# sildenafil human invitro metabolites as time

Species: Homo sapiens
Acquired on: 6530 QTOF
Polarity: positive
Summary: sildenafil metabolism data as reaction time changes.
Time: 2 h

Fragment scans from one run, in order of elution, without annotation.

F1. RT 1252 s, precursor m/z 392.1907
100.0494 40
101.0485 16
105.0523 8
112.9214 6
122.9869 9
125.0639 9
136.0550 34
144.0659 7
166.1001 22
167.1018 7
185.0822 6
194.0880 6
210.0643 7
211.1009 8
212.0710 8
214.8563 7
225.0933 11
227.1167 9
237.0802 10
240.1046 15
254.0774 18
255.1163 60
256.1155 48
257.1158 8
269.0983 19
270.1047 7
271.1178 12
282.8706 6
283.1125 15
284.1238 14
299.1151 100
300.1124 22
304.8069 6
335.0736 10
345.0777 8
348.0799 8

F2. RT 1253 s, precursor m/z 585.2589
112.0757 13
113.0678 19
127.0852 41
136.0464 12
139.0806 31
140.0904 100
141.0958 32
152.0856 46
154.0930 79
155.0862 11
166.0943 48
168.1119 22
169.1210 16
178.0955 18
180.1112 18
181.1165 16
193.1175 21
209.1366 24
210.1457 23
255.0778 11
283.1158 27
311.1420 33
312.1559 91
313.1691 20
328.1165 16
331.0900 38
332.0853 18
352.1739 17
359.1012 11
377.1281 94
378.1321 32
379.1164 19
380.1290 16
460.1761 14
468.7213 11
473.1912 27

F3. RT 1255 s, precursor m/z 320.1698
100.0470 100
100.1266 3
118.9170 8
140.8978 3
144.9263 7
153.1114 3
162.8384 4
172.0966 7
179.8706 3
184.8987 2
198.9303 5
202.9124 13
203.0855 2
214.8495 4
236.8691 5
249.1336 5
273.0454 15
280.8571 2

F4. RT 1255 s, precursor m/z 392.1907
100.0466 32
107.0469 17
108.0454 12
109.0566 12
136.0554 45
136.0807 34
142.9290 13
158.0689 26
166.0944 44
182.8872 12
185.0453 21
185.0825 30
198.0865 13
200.0512 14
202.1302 13
227.0854 26
228.0990 22
239.1228 13
252.1658 15
253.0689 19
254.0746 42
255.1150 54
256.0936 90
257.0981 23
267.0833 13
268.0956 15
283.1023 69
284.1190 79
285.1318 51
299.1159 100
300.1190 60
311.1566 23
322.0479 12
335.0724 27
348.0815 20
364.1014 20

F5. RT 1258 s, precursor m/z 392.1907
100.0489 75
101.0495 19
124.0969 18
136.0564 32
137.0711 46
141.0415 18
160.8815 24
166.0945 31
171.0603 20
185.0778 17
198.0962 19
201.0633 29
202.0623 20
213.0755 21
214.1065 21
225.0958 22
226.0862 35
231.0538 16
232.8704 30
239.0479 33
239.0951 19
253.0694 16
254.0738 61
255.1252 100
256.0995 60
269.1055 39
271.1144 17
283.1181 65
284.1252 57
285.1230 56
297.1084 16
299.1161 64
300.1082 22
334.0544 16
335.0559 22
348.0653 22

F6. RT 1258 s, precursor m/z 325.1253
104.9526 25
109.0580 100
119.0875 51
128.8741 6
132.0721 20
138.0874 36
147.0593 5
149.0647 16
149.0970 26
160.1077 19
162.9073 22
169.8539 35
185.0447 10
198.7916 6
202.9122 67
203.9028 22
205.1821 12
210.1180 26
213.9578 5
214.8567 68
221.8759 17
222.8824 21
224.9821 27
242.7410 6
248.0497 6
293.2239 6

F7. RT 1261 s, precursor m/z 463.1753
145.1013 4
162.0869 4
167.0984 4
173.0842 4
175.0865 3
199.0699 4
213.0717 4
239.1001 4
253.0724 6
254.0785 14
255.1173 9
256.1089 9
268.0804 4
269.1024 5
281.1443 8
282.1057 9
283.1176 100
284.0385 3
284.1169 34
286.1276 4
287.7961 7
293.1320 3
297.1215 5
299.1090 14
300.1078 5
311.1487 28
312.1591 11
327.1468 3
331.0868 3
365.0820 7
366.0960 4
367.0780 3
392.1267 3
393.1215 17
394.1252 4
418.1321 5

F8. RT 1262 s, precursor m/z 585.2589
100.0448 41
113.0621 43
121.0824 18
125.0684 23
126.0716 23
127.0853 69
128.0838 22
136.0454 18
139.0883 22
140.0963 29
148.0864 17
154.0977 73
155.0737 40
156.1004 28
164.0832 30
166.0918 19
167.1099 18
168.1131 59
169.1194 100
195.1231 28
209.1415 48
210.1558 24
227.0634 25
283.1190 30
286.1440 29
311.1468 74
312.1629 61
313.1625 29
331.0740 80
377.1251 96
378.1222 30
449.1859 35
473.1909 19
479.1416 24
528.2070 20
529.2197 35

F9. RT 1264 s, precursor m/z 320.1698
100.0458 100
100.1057 4
100.9456 10
101.0373 3
112.8973 2
118.0811 7
118.9265 5
120.9528 8
122.9450 3
127.0544 6
128.9487 2
133.0354 3
133.0774 4
133.1002 3
140.9146 5
146.0140 3
152.9064 3
156.1510 2
170.0923 3
176.1111 3
180.9281 2
200.8850 3
202.9055 5
206.9956 4
220.9131 12
266.0255 3
280.0338 4

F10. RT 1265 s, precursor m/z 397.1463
105.0775 27
115.0777 56
122.9710 28
125.0908 79
134.9981 17
136.0633 100
151.0846 22
158.9908 35
184.9067 26
184.9541 5
191.0265 19
191.0754 6
211.0121 5
217.9564 11
218.1126 17
218.1692 5
230.9739 7
232.0603 5
248.8804 41
284.3015 6
292.0889 40
376.2654 7

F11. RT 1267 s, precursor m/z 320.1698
100.0469 100
101.0447 51
101.8550 6
105.0718 11
110.9690 14
119.0863 10
125.0620 9
126.0891 12
130.8721 4
133.1035 19
153.0143 31
154.9517 4
155.9464 24
155.9809 8
158.1313 4
184.9081 5
188.9152 9
197.9459 24
202.7873 6
202.9086 68
204.1012 6
205.1025 5
218.8853 16
232.2170 4
235.0154 13
249.8203 4
258.8564 16

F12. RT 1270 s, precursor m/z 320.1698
100.0218 9
100.0492 100
100.1143 7
100.8795 7
100.9304 7
112.9690 5
114.1455 13
116.0582 15
117.9098 41
122.9900 4
123.0484 29
125.0612 6
130.9687 12
147.0871 22
147.1427 5
148.9171 17
154.8834 22
174.1840 4
200.0522 24
200.0850 14
202.9098 24
220.9202 17
224.8100 6
251.8944 5
278.2312 5
301.3672 4
